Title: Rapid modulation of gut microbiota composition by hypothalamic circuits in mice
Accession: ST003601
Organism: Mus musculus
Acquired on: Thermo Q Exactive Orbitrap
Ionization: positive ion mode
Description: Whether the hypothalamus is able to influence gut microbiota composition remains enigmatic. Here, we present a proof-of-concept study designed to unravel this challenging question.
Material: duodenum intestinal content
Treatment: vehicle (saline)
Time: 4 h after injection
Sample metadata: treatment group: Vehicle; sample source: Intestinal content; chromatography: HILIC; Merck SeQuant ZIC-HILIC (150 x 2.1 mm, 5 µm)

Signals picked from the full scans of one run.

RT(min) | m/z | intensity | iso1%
17.91 | 74.0601 | 1.1e6 | -
17.91 | 513.3089 | 2.5e5 | 39
17.91 | 65.0193 | 1.1e5 | -
17.91 | 345.0779 | 8.4e4 | -
17.91 | 81.0473 | 8.3e4 | -
17.91 | 267.1715 | 4.5e4 | -
17.91 | 212.1029 | 3.9e4 | -
18.02 | 151.6255 | 9.0e5 | 16
18.02 | 319.1972 | 1.7e5 | -
18.02 | 302.2435 | 8.5e4 | -
18.02 | 92.0369 | 3.8e4 | -
18.07 | 276.1664 | 1.2e6 | 11
18.07 | 83.0403 | 1.3e5 | -
18.07 | 275.1712 | 5.0e4 | -
18.07 | 219.1338 | 3.4e4 | -
18.07 | 183.1128 | 3.2e4 | -
18.13 | 120.0655 | 1.3e6 | -
18.13 | 79.9898 | 5.3e5 | -
18.13 | 349.2079 | 3.9e5 | -
18.13 | 232.1403 | 2.5e5 | -
18.13 | 114.0339 | 1.6e5 | -
18.13 | 371.1895 | 7.8e4 | -
18.13 | 121.0840 | 5.3e4 | -
18.18 | 189.1346 | 2.0e6 | 8
18.18 | 170.1652 | 6.0e5 | -
18.18 | 305.1816 | 1.8e5 | -
18.18 | 332.1923 | 9.0e4 | -
18.18 | 90.0580 | 6.0e4 | -
18.29 | 218.1499 | 1.2e6 | 10
18.29 | 240.1315 | 1.6e5 | -
18.29 | 347.2033 | 5.4e4 | -
18.34 | 289.1616 | 1.9e5 | -
18.40 | 363.1980 | 6.9e4 | -
18.40 | 247.1010 | 5.5e4 | -
18.45 | 248.1603 | 1.3e6 | 12
18.45 | 270.1421 | 2.0e5 | -
18.45 | 159.1240 | 3.2e4 | -
18.51 | 104.0706 | 1.3e6 | -
18.51 | 161.1284 | 1.1e6 | 6
18.51 | 107.9669 | 5.7e5 | -
18.51 | 204.1342 | 4.0e5 | -
18.51 | 144.1019 | 2.9e5 | -
18.51 | 139.0978 | 2.9e5 | -
18.51 | 228.1341 | 5.0e4 | -
18.51 | 146.0965 | 3.9e4 | -
18.56 | 74.0965 | 1.9e6 | -
18.56 | 262.1507 | 9.5e5 | 11
18.56 | 83.0580 | 3.6e5 | -
18.56 | 284.1326 | 9.4e4 | -
18.56 | 346.2081 | 6.7e4 | -
18.56 | 122.0711 | 6.1e4 | -
18.56 | 90.0941 | 4.3e4 | -
18.56 | 116.0670 | 3.7e4 | -
18.56 | 179.1178 | 3.3e4 | -
18.61 | 111.0554 | 1.5e6 | -
18.61 | 125.0709 | 6.6e5 | -
18.61 | 118.0661 | 6.2e5 | -
18.61 | 246.1558 | 2.6e5 | -
18.61 | 149.0743 | 1.2e5 | -
18.61 | 121.0840 | 7.6e4 | -
18.61 | 149.0822 | 7.3e4 | -
18.61 | 114.1276 | 5.4e4 | -
18.61 | 213.1233 | 4.9e4 | -
18.61 | 192.0767 | 4.4e4 | -
18.61 | 130.0974 | 4.1e4 | -
18.61 | 202.1801 | 3.6e4 | -
18.61 | 128.1432 | 3.3e4 | -
18.61 | 223.9616 | 3.1e4 | -
18.72 | 261.1554 | 1.7e5 | -
18.77 | 206.1518 | 4.0e5 | 19
18.77 | 218.1497 | 2.9e5 | -
18.77 | 275.1710 | 1.6e5 | -
18.77 | 400.3205 | 3.5e4 | -
18.83 | 100.0757 | 1.8e6 | -
18.83 | 175.1441 | 8.4e4 | -
18.83 | 90.0942 | 4.2e4 | -
18.83 | 181.0971 | 3.6e4 | -
18.88 | 144.9821 | 1.1e6 | -
18.88 | 141.1134 | 5.4e5 | -
18.88 | 114.0346 | 1.4e5 | -
18.88 | 110.0600 | 8.7e4 | -
18.88 | 246.1810 | 6.0e4 | -
18.88 | 84.0661 | 3.9e4 | -
18.93 | 234.1446 | 6.9e5 | 9
18.93 | 114.0622 | 4.9e5 | -
18.93 | 256.1265 | 1.5e5 | -
18.93 | 130.1339 | 1.2e5 | -
18.93 | 759.5707 | 3.8e4 | -
18.99 | 104.0706 | 1.3e6 | -
18.99 | 172.0967 | 3.1e4 | -
19.04 | 74.0965 | 2.0e6 | -
19.04 | 79.9897 | 6.5e5 | -
19.04 | 72.0809 | 5.9e5 | -
19.04 | 88.1121 | 4.4e5 | -
19.04 | 156.1495 | 1.0e5 | -
19.04 | 154.9901 | 6.0e4 | -
19.04 | 200.1393 | 5.7e4 | -
19.04 | 157.1334 | 3.8e4 | -
19.04 | 85.0761 | 3.4e4 | -
19.04 | 193.9737 | 3.3e4 | -
19.09 | 122.0844 | 7.1e5 | -
19.09 | 123.0996 | 6.7e4 | -
19.09 | 132.1069 | 6.3e4 | -
19.09 | 82.9449 | 3.4e4 | -
19.15 | 109.0761 | 9.3e4 | -
19.25 | 83.0578 | 3.4e5 | -
19.25 | 658.5391 | 3.8e4 | -
19.25 | 200.9964 | 3.1e4 | -
19.31 | 150.0583 | 1.6e6 | -
19.31 | 104.0706 | 1.5e6 | -
19.31 | 144.9821 | 1.1e6 | -
19.31 | 79.9898 | 5.4e5 | -
19.31 | 61.0287 | 2.9e5 | -
19.31 | 395.7155 | 8.9e4 | -
19.31 | 264.1202 | 4.1e4 | -
19.31 | 406.2944 | 3.5e4 | -
19.36 | 117.1385 | 5.8e4 | -
19.36 | 192.0767 | 4.1e4 | -
19.36 | 212.1029 | 4.0e4 | -
19.36 | 292.2267 | 3.7e4 | -
19.36 | 121.0761 | 3.5e4 | -
19.36 | 126.1278 | 3.3e4 | -
19.36 | 202.1437 | 3.2e4 | -
19.47 | 74.0601 | 1.8e6 | -
19.47 | 118.0662 | 2.1e5 | -
19.47 | 126.0550 | 1.9e5 | -
19.47 | 142.9480 | 1.2e5 | -
19.47 | 142.9385 | 5.8e4 | -
19.47 | 130.0974 | 4.3e4 | -
19.47 | 199.9172 | 4.1e4 | -
19.47 | 84.0663 | 4.0e4 | -
19.47 | 174.1124 | 3.9e4 | -
19.47 | 198.0043 | 3.7e4 | -
19.47 | 217.1046 | 3.5e4 | -
19.47 | 143.1543 | 3.2e4 | -
19.47 | 228.1223 | 3.2e4 | -
19.52 | 246.1810 | 4.7e4 | -
19.58 | 110.0599 | 8.2e4 | -
19.63 | 68.0496 | 3.2e4 | -
19.74 | 79.9898 | 5.8e5 | -
19.74 | 105.1104 | 3.5e4 | -
19.79 | 100.0757 | 2.0e6 | -
19.79 | 277.9217 | 3.8e4 | -
19.84 | 74.0965 | 1.9e6 | -
19.84 | 192.9444 | 1.8e5 | -
19.84 | 123.9408 | 1.8e5 | -
19.84 | 131.1292 | 9.7e4 | -
19.84 | 307.2824 | 3.5e4 | -
19.84 | 158.0924 | 3.1e4 | -
19.90 | 148.9934 | 2.7e5 | -
19.90 | 121.9743 | 4.8e4 | -
19.90 | 114.0799 | 3.2e4 | -
19.95 | 112.0870 | 1.6e6 | 5
19.95 | 208.9182 | 8.0e4 | -
20.00 | 227.9255 | 4.1e4 | -
20.06 | 188.1756 | 9.0e5 | 9
20.11 | 94.0619 | 1.5e6 | -
20.11 | 107.9668 | 1.1e6 | -
20.11 | 156.0720 | 7.7e5 | -
20.11 | 70.0652 | 6.7e5 | -
20.11 | 160.0755 | 5.5e5 | -
20.11 | 133.0316 | 4.7e5 | -
20.11 | 91.0519 | 4.2e5 | -
20.11 | 77.0912 | 3.6e5 | -
20.11 | 61.0399 | 3.4e5 | -
20.11 | 162.0759 | 2.9e5 | -
20.11 | 138.1156 | 2.9e5 | -
20.11 | 87.0440 | 2.8e5 | -
20.11 | 152.0540 | 1.9e5 | -
20.11 | 114.0912 | 1.7e5 | -
20.11 | 79.0430 | 1.3e5 | -
20.11 | 141.9584 | 1.2e5 | -
20.11 | 129.1045 | 1.0e5 | -
20.11 | 126.0914 | 7.4e4 | -
20.11 | 119.0162 | 7.3e4 | -
20.11 | 111.0442 | 7.1e4 | -
20.11 | 103.1230 | 5.1e4 | -
20.11 | 175.0865 | 3.8e4 | -
20.11 | 128.1432 | 3.5e4 | -
20.11 | 113.1073 | 3.3e4 | -
20.11 | 145.0971 | 3.2e4 | -
20.11 | 180.0874 | 3.2e4 | -
20.16 | 170.1175 | 4.0e4 | -
20.22 | 74.0965 | 1.8e6 | -
20.22 | 114.0996 | 1.3e5 | -
20.22 | 149.0821 | 3.3e4 | -
20.27 | 88.0757 | 9.6e5 | -
20.27 | 114.0629 | 3.9e5 | -
20.27 | 96.0444 | 1.4e5 | -
20.27 | 181.9882 | 9.6e4 | -
20.27 | 154.0974 | 3.5e4 | -
20.27 | 140.1069 | 3.3e4 | -
20.32 | 159.1492 | 1.7e5 | -
20.32 | 636.5552 | 6.8e4 | -
20.32 | 172.0967 | 3.5e4 | -
20.38 | 174.1601 | 4.1e4 | -
20.43 | 208.0392 | 4.0e5 | -
20.43 | 638.5718 | 8.8e4 | -
20.43 | 203.0087 | 4.3e4 | -
20.43 | 237.9246 | 3.9e4 | -
